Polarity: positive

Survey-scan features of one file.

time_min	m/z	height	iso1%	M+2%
4.01	263.145	3.7e1	-	-
4.02	191.144	5.2e1	-	-
4.02	128.956	2.9e1	-	-
4.02	411.208	2.5e1	-	-
4.02	435.264	2.1e1	-	-
4.03	158.966	3.9e1	-	-
4.03	127.076	3.4e1	-	-
4.03	416.233	4.0e1	-	-
4.03	403.259	2.7e1	-	-
4.05	587.140	4.7e1	-	-
4.05	619.081	4.1e1	-	-
4.06	488.321	1.4e1	-	-
4.08	701.093	3.5e1	-	-
4.08	1070.117	5.2e1	80	-
4.08	293.070	4.7e1	-	-
4.09	610.264	6.1e1	-	-
4.10	592.253	3.1e1	-	-
4.11	481.109	4.0e1	-	-
4.13	159.104	4.8e1	-	-
4.13	773.195	2.9e1	-	-
4.13	691.316	2.8e1	-	-
4.13	589.286	2.2e1	-	-
4.13	691.984	1.4e1	-	-
4.14	587.145	5.2e1	-	-
4.15	569.171	6.3e1	-	-
4.15	1185.226	3.9e1	-	-
4.15	1750.444	2.5e1	-	-
4.15	584.131	2.4e1	-	-
4.15	620.081	1.8e1	-	-
4.15	141.058	1.3e1	-	-
4.16	619.089	5.4e1	-	-
4.16	1748.381	3.5e1	-	-
4.16	330.556	3.2e1	-	-
4.16	593.615	1.6e1	-	-
4.17	664.080	5.2e1	-	-
4.17	566.470	5.2e1	-	-
4.18	593.134	5.4e1	-	-
4.18	932.138	2.3e1	-	-
4.18	155.075	1.2e1	-	-
4.19	451.137	1.8e1	-	-
4.20	128.958	2.2e1	-	-
4.21	130.970	2.5e1	-	-
4.21	655.202	2.3e1	-	-
4.22	634.226	3.7e1	-	-
4.23	102.096	1.6e1	-	-
4.24	112.017	1.1e1	-	-
4.24	169.056	1.7e1	-	-
4.25	128.953	2.4e1	-	-
4.25	155.006	1.9e1	-	-
4.27	339.078	4.4e1	-	-
4.27	651.082	4.1e1	-	-
4.27	1211.298	3.6e1	-	-
4.27	529.050	2.8e1	-	-
4.27	533.171	2.4e1	-	-
4.28	617.153	4.9e1	-	-
4.28	633.134	3.8e1	-	-
4.28	653.085	2.1e1	-	-
4.29	1060.518	5.9e1	-	-
4.29	536.235	5.5e1	-	-
4.29	1213.304	4.1e1	-	-
4.29	652.097	1.8e1	-	-
4.30	518.227	1.9e1	-	-
4.31	283.156	2.5e1	-	-
4.32	623.139	2.0e1	-	-
4.34	581.158	1.8e1	-	-
4.35	579.179	5.0e1	-	-
4.35	113.966	4.9e1	-	-
4.35	158.965	4.8e1	-	-
4.35	128.954	3.0e1	-	-
4.35	112.017	1.2e1	-	-
4.35	155.002	2.4e1	-	-
4.35	332.225	1.4e1	-	-
4.36	201.012	1.1e1	-	-
4.37	337.063	5.7e1	-	-
4.37	518.221	4.4e1	-	-
4.37	355.114	4.4e1	-	-
4.37	598.153	1.3e1	-	-
4.38	105.033	3.9e1	-	-
4.40	1543.404	5.0e1	-	-
4.40	755.187	4.2e1	-	-
4.40	636.613	1.7e1	-	-
4.40	1383.384	1.5e1	-	-
4.41	791.208	6.2e1	-	-
4.41	1874.517	3.5e1	-	-
4.42	647.169	5.1e1	-	-
4.42	786.206	3.9e1	-	-
4.42	1464.315	3.6e1	118	78
4.43	801.190	4.9e1	-	-
4.43	841.136	4.7e1	-	-
4.43	219.108	4.2e1	-	-
4.43	649.151	2.1e1	-	-
4.43	177.056	1.2e1	-	-
4.44	665.106	1.5e1	-	-
4.45	804.435	4.2e1	-	-
4.46	580.182	3.1e1	-	-
4.48	736.749	5.0e1	-	-
4.48	578.169	2.3e1	-	-
4.48	738.071	1.1e1	-	-
4.49	496.228	5.0e1	-	-
4.49	155.006	3.0e1	-	-
